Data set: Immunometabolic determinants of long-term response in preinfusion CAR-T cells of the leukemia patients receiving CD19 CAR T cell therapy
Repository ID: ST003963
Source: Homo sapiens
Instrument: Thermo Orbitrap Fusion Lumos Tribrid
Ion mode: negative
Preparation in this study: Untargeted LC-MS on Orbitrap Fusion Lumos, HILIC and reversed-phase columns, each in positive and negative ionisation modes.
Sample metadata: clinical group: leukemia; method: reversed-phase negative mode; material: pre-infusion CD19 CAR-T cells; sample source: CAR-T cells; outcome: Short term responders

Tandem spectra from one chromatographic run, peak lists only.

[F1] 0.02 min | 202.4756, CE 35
81.113 78
86.922 89
105.012 100
151.014 94
158.002 81

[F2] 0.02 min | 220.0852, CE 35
60.558 18
67.534 19
72.442 18
113.287 21
149.629 100
178.291 29

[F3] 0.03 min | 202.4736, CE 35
54.114 38
58.364 37
63.665 43
64.844 39
66.491 40
66.526 42
74.971 39
75.638 43
84.605 38
87.628 43
88.022 44
90.590 38
133.319 47
178.289 100
180.330 49
200.854 44

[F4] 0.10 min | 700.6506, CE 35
102.949 85
146.939 100
174.879 6
190.930 34
218.869 8
262.805 5
264.820 5
308.811 13
352.801 8
364.801 8
408.791 19
498.732 7

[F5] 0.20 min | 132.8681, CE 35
53.993 1
56.918 1
78.101 1
87.009 3
87.024 1
99.926 2
100.933 8
115.920 13
132.867 100

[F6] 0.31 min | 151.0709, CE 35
86.051 33
88.067 100
106.077 90
151.070 38

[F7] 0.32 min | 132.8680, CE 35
53.993 1
78.959 2
87.009 3
99.925 2
100.933 9
115.920 20
125.986 1
132.867 100

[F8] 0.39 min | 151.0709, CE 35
86.051 32
88.067 100
106.077 87
151.070 34

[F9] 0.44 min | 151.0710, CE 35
86.051 30
88.067 100
106.077 95
151.070 35

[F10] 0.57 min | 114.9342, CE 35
97.931 100
114.934 82

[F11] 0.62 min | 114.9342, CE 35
97.931 100
114.934 81

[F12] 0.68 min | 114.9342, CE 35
97.931 100
114.934 83

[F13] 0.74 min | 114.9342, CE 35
97.931 100
114.934 86

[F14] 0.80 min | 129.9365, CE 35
58.029 48
61.988 100
72.009 34
83.111 30
83.931 89
85.946 34
86.061 34
88.040 55
112.040 30

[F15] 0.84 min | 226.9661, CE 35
86.994 10
102.988 43
114.988 5
130.983 100
158.978 52

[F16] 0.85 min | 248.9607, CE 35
112.985 100

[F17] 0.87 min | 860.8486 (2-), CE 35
180.973 33
248.960 100
316.947 70
384.935 40
452.922 51
520.909 32
588.896 18
656.884 8
724.871 6
792.858 6
860.845 5

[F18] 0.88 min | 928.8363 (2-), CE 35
180.973 30
248.960 100
316.947 67
384.935 45
452.922 39
520.909 46
588.897 28
656.884 12
724.871 8
792.859 6
860.846 6
928.833 5
996.819 4

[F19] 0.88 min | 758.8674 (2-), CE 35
180.973 35
248.960 100
316.947 62
384.935 34
452.922 25
520.909 23
588.896 19
656.884 13
724.871 10
792.858 7
860.845 4

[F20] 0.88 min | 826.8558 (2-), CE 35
180.973 33
248.960 100
316.947 71
384.934 38
452.922 28
520.909 22
588.896 21
656.884 16
724.871 15
792.858 13
860.845 10
928.832 5

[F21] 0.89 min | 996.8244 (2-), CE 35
180.973 29
248.960 100
316.947 71
384.935 38
452.922 40
520.909 37
588.897 37
656.884 20
724.871 10
792.859 8
860.846 7
928.833 8
996.820 8
1064.807 8
1132.794 6

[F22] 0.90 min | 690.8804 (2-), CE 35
180.973 37
248.960 100
316.947 63
384.935 36
452.922 27
520.909 20
588.896 17
656.884 9
724.871 5

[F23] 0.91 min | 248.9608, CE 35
112.985 100

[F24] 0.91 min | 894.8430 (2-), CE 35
180.973 31
248.960 100
316.947 68
384.935 41
452.922 31
520.909 25
588.896 20
656.884 16
724.871 16
792.858 17
860.845 16
928.832 11
996.819 8
1064.806 6

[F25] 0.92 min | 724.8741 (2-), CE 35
180.973 39
248.960 100
316.947 82
384.934 45
452.922 32
520.909 14
588.896 6

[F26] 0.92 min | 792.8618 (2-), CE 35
180.973 35
248.960 100
316.947 60
384.934 54
452.922 35
520.909 23
588.896 11
656.883 6
724.871 4

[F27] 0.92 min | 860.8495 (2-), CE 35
180.973 32
248.960 100
316.947 71
384.935 44
452.922 50
520.909 33
588.896 19
656.884 9
724.871 7
792.858 7
860.845 5

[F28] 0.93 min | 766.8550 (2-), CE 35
178.291 5
180.973 35
222.961 5
248.960 100
290.948 5
316.947 66
384.935 35
426.923 4
452.922 26
520.909 20
588.896 20
656.884 14
724.871 10
792.858 6

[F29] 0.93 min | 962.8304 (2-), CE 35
180.973 29
248.960 100
316.947 68
384.935 40
402.854 6
452.922 34
458.840 6
508.817 5
520.909 28
526.828 11
538.829 4
576.805 5
588.896 22
594.815 4
644.792 7
656.884 13
712.779 5
724.871 13
780.767 9
792.858 15
848.753 11
860.845 16
928.832 16
996.818 14
1064.806 10
1132.792 8
1200.780 4

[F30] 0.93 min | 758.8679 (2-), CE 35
178.295 8
180.973 26
248.960 74
266.879 7
316.947 48
334.866 51
344.895 11
350.861 31
368.872 23
384.935 27
402.854 46
412.883 6
418.848 100
424.814 5
452.922 21
458.841 28
470.841 40
486.836 77
492.802 15
520.909 18
526.828 26
538.829 31
554.822 42
560.789 6
588.897 16
594.816 14
606.816 29
622.809 69
628.775 6
644.793 16
656.885 12
662.803 9
690.798 32
712.780 10
724.873 8
792.859 6

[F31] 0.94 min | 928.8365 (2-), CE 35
178.286 5
178.296 17
180.973 31
238.931 5
240.928 4
248.960 100
316.947 56
384.793 13
384.934 43
392.825 4
394.822 7
452.781 11
452.922 43
460.813 4
462.809 7
470.841 4
520.768 14
520.909 48
530.798 5
588.755 9
588.897 30
656.743 9
656.884 9
666.770 5
724.731 7
792.715 6

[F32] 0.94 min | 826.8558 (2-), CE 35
149.624 8
149.633 7
180.972 15
248.960 43
266.878 10
316.947 23
334.866 100
344.895 26
350.861 21
368.871 7
384.934 14
402.853 92
412.882 14
418.848 65
452.922 10
458.841 42
462.809 7
470.841 96
480.870 11
486.836 44
492.801 12
508.817 16
526.828 30
538.829 61
554.822 28
560.789 11
576.805 25
594.816 22
606.816 86
622.804 32
644.792 19
674.804 34
690.795 41
712.780 51
758.784 9
780.767 13

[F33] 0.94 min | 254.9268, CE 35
78.959 84
102.957 5
112.985 7
186.939 100

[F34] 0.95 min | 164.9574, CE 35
78.959 100
96.969 98

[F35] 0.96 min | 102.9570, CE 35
74.962 100
102.956 22

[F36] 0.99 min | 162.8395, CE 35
94.925 17
134.047 2
162.839 100

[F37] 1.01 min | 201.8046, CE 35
164.836 100
166.833 31
201.801 34

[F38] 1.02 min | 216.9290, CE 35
78.959 86
96.969 100
198.918 6

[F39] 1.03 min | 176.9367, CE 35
78.959 100
158.925 16
176.935 9

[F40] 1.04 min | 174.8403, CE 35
78.959 1
96.969 1
99.925 2
116.928 10
131.082 1
137.873 1
139.871 1
174.839 100
